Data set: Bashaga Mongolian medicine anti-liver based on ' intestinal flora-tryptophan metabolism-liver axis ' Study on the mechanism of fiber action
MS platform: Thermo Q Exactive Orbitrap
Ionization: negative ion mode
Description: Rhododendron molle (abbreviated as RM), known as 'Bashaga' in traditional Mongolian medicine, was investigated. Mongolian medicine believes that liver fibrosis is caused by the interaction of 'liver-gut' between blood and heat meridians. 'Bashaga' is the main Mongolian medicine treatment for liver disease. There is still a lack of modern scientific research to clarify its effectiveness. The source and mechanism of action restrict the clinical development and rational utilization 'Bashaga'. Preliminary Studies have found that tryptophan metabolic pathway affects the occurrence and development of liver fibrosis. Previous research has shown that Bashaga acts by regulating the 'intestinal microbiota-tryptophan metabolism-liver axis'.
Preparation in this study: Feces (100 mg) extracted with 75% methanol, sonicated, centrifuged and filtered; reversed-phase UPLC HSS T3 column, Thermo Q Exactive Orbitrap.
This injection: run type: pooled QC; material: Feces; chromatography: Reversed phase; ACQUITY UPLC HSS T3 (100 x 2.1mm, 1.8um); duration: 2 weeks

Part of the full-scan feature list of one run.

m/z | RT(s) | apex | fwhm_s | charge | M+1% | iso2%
251.077 | 84 | 1.6e5 | 15 | - | - | -
615.110 | 84 | 1.5e5 | 8 | - | - | -
222.007 | 84 | 1.5e5 | 10 | - | - | -
115.039 | 84 | 1.4e5 | 13 | - | - | -
167.001 | 84 | 1.4e5 | 13 | - | - | -
297.083 | 84 | 1.3e5 | 8 | - | - | -
253.002 | 84 | 1.3e5 | 10 | - | - | -
325.078 | 84 | 1.3e5 | 17 | - | - | -
309.083 | 84 | 1.2e5 | 13 | - | - | -
260.089 | 84 | 1.1e5 | 13 | - | - | -
345.050 | 84 | 1.1e5 | 8 | - | - | -
427.018 | 84 | 1.1e5 | 13 | - | - | -
194.012 | 84 | 1.1e5 | 12 | - | - | -
482.037 | 84 | 9.4e4 | 19 | - | - | -
500.072 | 84 | 8.7e4 | 13 | - | - | -
190.071 | 84 | 7.8e4 | 19 | - | - | -
487.131 | 84 | 7.0e4 | 13 | - | - | -
207.050 | 86 | 4.9e5 | 10 | - | - | -
428.141 | 86 | 4.7e5 | 11 | - | - | -
327.093 | 86 | 4.4e5 | 17 | 1 | 17 | -
383.120 | 86 | 4.3e5 | 11 | - | - | -
252.018 | 86 | 4.0e5 | 17 | - | - | -
237.066 | 86 | 3.8e5 | 9 | - | - | -
473.151 | 86 | 3.7e5 | 9 | - | - | -
301.104 | 86 | 3.6e5 | 17 | - | - | -
237.061 | 86 | 3.6e5 | 19 | - | - | -
471.136 | 86 | 3.4e5 | 9 | - | - | -
274.105 | 86 | 3.3e5 | 11 | - | - | -
282.029 | 86 | 3.0e5 | 11 | - | - | -
486.032 | 86 | 3.0e5 | 13 | - | - | -
827.266 | 86 | 2.8e5 | 13 | 1 | 35 | -
247.093 | 86 | 2.7e5 | 9 | - | - | -
481.168 | 86 | 2.7e5 | 9 | - | - | -
105.018 | 86 | 2.5e5 | 6 | - | - | -
203.067 | 86 | 2.5e5 | 15 | - | - | -
601.129 | 86 | 2.2e5 | 15 | - | - | -
220.039 | 86 | 2.0e5 | 11 | - | - | -
236.023 | 86 | 1.9e5 | 9 | - | - | -
285.022 | 86 | 1.9e5 | 11 | - | - | -
483.100 | 86 | 1.8e5 | 9 | - | - | -
223.082 | 86 | 1.8e5 | 9 | - | - | -
174.076 | 86 | 1.8e5 | 9 | - | - | -
211.028 | 86 | 1.8e5 | 11 | - | - | -
299.098 | 86 | 1.7e5 | 9 | - | - | -
200.067 | 86 | 1.7e5 | 15 | - | - | -
646.069 | 86 | 1.7e5 | 11 | - | - | -
339.094 | 86 | 1.6e5 | 11 | - | - | -
234.062 | 86 | 1.6e5 | 13 | - | - | -
164.985 | 86 | 1.5e5 | 9 | - | - | -
458.061 | 86 | 1.4e5 | 13 | - | - | -
219.051 | 86 | 1.4e5 | 13 | - | - | -
223.108 | 86 | 1.4e5 | 13 | - | - | -
189.062 | 86 | 1.4e5 | 9 | - | - | -
236.077 | 86 | 1.4e5 | 12 | - | - | -
152.011 | 86 | 1.3e5 | 11 | - | - | -
146.056 | 86 | 1.3e5 | 9 | - | - | -
647.204 | 86 | 1.2e5 | 9 | - | - | -
635.204 | 86 | 1.2e5 | 11 | - | - | -
244.094 | 86 | 1.1e5 | 13 | - | - | -
449.107 | 86 | 1.0e5 | 9 | - | - | -
159.029 | 86 | 9.9e4 | 11 | - | - | -
196.072 | 86 | 9.7e4 | 9 | - | - | -
188.092 | 86 | 9.2e4 | 9 | - | - | -
174.040 | 86 | 9.1e4 | 11 | - | - | -
230.078 | 86 | 8.7e4 | 9 | - | - | -
362.989 | 86 | 8.5e4 | 13 | - | - | -
117.018 | 86 | 8.3e4 | 11 | - | - | -
171.019 | 86 | 7.6e4 | 68 | - | - | -
469.167 | 86 | 6.7e4 | 9 | - | - | -
398.130 | 86 | 6.2e4 | 8 | - | - | -
262.093 | 86 | 6.2e4 | 19 | - | - | -
531.156 | 86 | 6.2e4 | 11 | - | - | -
476.126 | 88 | 3.7e5 | 11 | - | - | -
485.152 | 88 | 3.6e5 | 11 | - | - | -
440.026 | 88 | 3.3e5 | 15 | - | - | -
139.050 | 88 | 2.8e5 | 11 | - | - | -
182.056 | 88 | 2.7e5 | 11 | - | - | -
338.110 | 88 | 2.7e5 | 9 | - | - | -
253.093 | 88 | 2.4e5 | 11 | - | - | -
173.092 | 88 | 2.3e5 | 13 | - | - | -
238.129 | 88 | 2.2e5 | 11 | - | - | -
210.088 | 88 | 2.2e5 | 9 | - | - | -
337.078 | 88 | 2.1e5 | 11 | - | - | -
413.130 | 88 | 2.0e5 | 11 | - | - | -
506.136 | 88 | 1.8e5 | 11 | - | - | -
262.057 | 88 | 1.7e5 | 15 | - | - | -
606.074 | 88 | 1.7e5 | 15 | - | - | -
603.178 | 88 | 1.4e5 | 9 | - | - | -
187.108 | 88 | 1.4e5 | 11 | - | - | -
306.113 | 88 | 1.4e5 | 11 | - | - | -
712.224 | 88 | 1.4e5 | 11 | - | - | -
371.120 | 88 | 1.2e5 | 11 | - | - | -
283.103 | 88 | 1.1e5 | 11 | - | - | -
318.131 | 88 | 1.0e5 | 11 | - | - | -
288.120 | 88 | 1.0e5 | 11 | - | - | -
617.154 | 88 | 1.0e5 | 17 | - | - | -
663.199 | 88 | 1.0e5 | 9 | - | - | -
366.104 | 88 | 9.6e4 | 9 | - | - | -
243.099 | 88 | 9.2e4 | 11 | - | - | -
591.087 | 88 | 8.6e4 | 11 | - | - | -
379.136 | 88 | 8.2e4 | 9 | - | - | -
443.034 | 88 | 8.0e4 | 11 | - | - | -
292.104 | 88 | 7.9e4 | 9 | - | - | -
603.086 | 88 | 7.9e4 | 13 | - | - | -
989.318 | 88 | 7.5e4 | 13 | - | - | -
253.119 | 88 | 7.3e4 | 9 | - | - | -
217.035 | 88 | 7.3e4 | 9 | - | - | -
336.987 | 88 | 7.0e4 | 15 | - | - | -
201.088 | 88 | 6.9e4 | 11 | - | - | -
232.040 | 88 | 6.9e4 | 9 | - | - | -
306.083 | 88 | 6.7e4 | 11 | - | - | -
873.273 | 88 | 6.7e4 | 9 | - | - | -
248.078 | 88 | 6.6e4 | 19 | - | - | -
227.115 | 88 | 6.2e4 | 9 | - | - | -
275.089 | 88 | 6.1e4 | 11 | - | - | -
503.022 | 88 | 4.8e4 | 13 | - | - | -
325.114 | 88 | 4.4e4 | 11 | - | - | -
202.029 | 90 | 4.7e5 | 11 | - | - | -
536.147 | 90 | 3.5e5 | 11 | - | - | -
728.210 | 90 | 3.2e5 | 11 | 1 | 20 | -
591.178 | 90 | 2.8e5 | 13 | 1 | 23 | -
344.083 | 90 | 2.0e5 | 11 | - | - | -
486.158 | 90 | 1.9e5 | 9 | - | - | -
369.105 | 90 | 1.4e5 | 13 | - | - | -
565.047 | 90 | 1.3e5 | 13 | - | - | -
458.024 | 90 | 1.1e5 | 15 | - | - | -
454.005 | 90 | 1.1e5 | 17 | - | - | -
602.078 | 90 | 9.4e4 | 11 | - | - | -
386.094 | 90 | 9.3e4 | 15 | - | - | -
783.150 | 90 | 9.0e4 | 11 | - | - | -
623.101 | 90 | 8.6e4 | 9 | - | - | -
242.078 | 90 | 7.6e4 | 13 | - | - | -
718.125 | 90 | 4.9e4 | 9 | - | - | -
140.034 | 90 | 3.3e4 | 18 | - | - | -
214.880 | 93 | 4.8e5 | 31 | - | - | -
429.125 | 93 | 4.5e5 | 11 | 1 | 17 | -
187.860 | 93 | 2.3e5 | 11 | - | - | -
344.948 | 93 | 1.9e5 | 7 | - | - | -
303.072 | 93 | 1.7e5 | 28 | - | - | -
168.886 | 93 | 1.5e5 | 28 | - | - | -
189.857 | 93 | 1.5e5 | 18 | - | - | -
216.876 | 93 | 1.3e5 | 7 | - | - | -
143.864 | 93 | 1.2e5 | 28 | - | - | -
275.907 | 93 | 1.1e5 | 9 | - | - | -
346.945 | 93 | 9.2e4 | 7 | - | - | -
255.822 | 93 | 8.7e4 | 28 | - | - | -
129.935 | 93 | 6.8e4 | 35 | - | - | -
237.934 | 93 | 5.4e4 | 9 | - | - | -
263.913 | 93 | 5.1e4 | 11 | - | - | -
400.118 | 93 | 4.7e4 | 11 | - | - | -
241.899 | 95 | 4.1e5 | 28 | - | - | -
287.926 | 95 | 2.0e5 | 13 | - | - | -
195.905 | 95 | 2.0e5 | 28 | - | - | -
141.867 | 95 | 1.9e5 | 28 | - | - | -
162.838 | 95 | 1.7e5 | 28 | - | - | -
160.841 | 95 | 1.6e5 | 28 | - | - | -
191.946 | 95 | 1.3e5 | 33 | - | - | -
289.923 | 95 | 1.1e5 | 13 | - | - | -
218.817 | 95 | 1.0e5 | 9 | - | - | -
163.928 | 95 | 1.0e5 | 31 | - | - | -
220.814 | 95 | 9.2e4 | 7 | - | - | -
158.978 | 95 | 7.1e4 | 28 | - | - | -
303.921 | 95 | 6.7e4 | 11 | - | - | -
176.874 | 95 | 5.7e4 | 9 | - | - | -
211.946 | 95 | 4.9e4 | 24 | - | - | -
266.919 | 95 | 4.7e4 | 13 | - | - | -
323.903 | 95 | 4.6e4 | 9 | - | - | -
305.918 | 95 | 4.5e4 | 13 | - | - | -
116.931 | 95 | 4.2e4 | 28 | - | - | -
215.936 | 95 | 4.2e4 | 18 | - | - | -
328.924 | 95 | 4.0e4 | 13 | - | - | -
170.883 | 95 | 3.9e4 | 24 | - | - | -
209.949 | 97 | 3.1e5 | 28 | - | - | -
207.918 | 97 | 1.4e5 | 31 | - | - | -
224.908 | 97 | 8.6e4 | 26 | - | - | -
157.900 | 97 | 7.0e4 | 9 | - | - | -
251.949 | 97 | 6.9e4 | 13 | - | - | -
208.936 | 97 | 6.9e4 | 31 | - | - | -
186.933 | 97 | 6.3e4 | 15 | - | - | -
216.966 | 97 | 5.1e4 | 15 | - | - | -
249.929 | 97 | 5.1e4 | 15 | - | - | -
233.843 | 97 | 2.7e4 | 18 | - | - | -
263.877 | 97 | 2.7e4 | 22 | - | - | -
129.975 | 97 | 2.3e4 | 22 | - | - | -
268.505 | 99 | 7.2e4 | 18 | - | - | -
257.856 | 99 | 4.1e4 | 43 | - | - | -
152.894 | 99 | 2.9e4 | 43 | - | - | -
146.938 | 101 | 4.5e5 | 33 | - | - | -
268.920 | 101 | 1.7e5 | 15 | - | - | -
276.868 | 101 | 1.6e5 | 22 | - | - | -
247.892 | 101 | 1.2e5 | 24 | - | - | -
224.921 | 101 | 1.2e5 | 28 | - | - | -
216.881 | 101 | 1.1e5 | 22 | - | - | -
232.939 | 101 | 9.4e4 | 18 | - | - | -
198.936 | 101 | 6.9e4 | 45 | - | - | -
218.876 | 101 | 6.1e4 | 24 | - | - | -
244.897 | 101 | 4.8e4 | 22 | - | - | -
214.892 | 101 | 4.2e4 | 20 | - | - | -
172.863 | 101 | 4.1e4 | 20 | - | - | -
241.882 | 101 | 3.9e4 | 24 | - | - | -
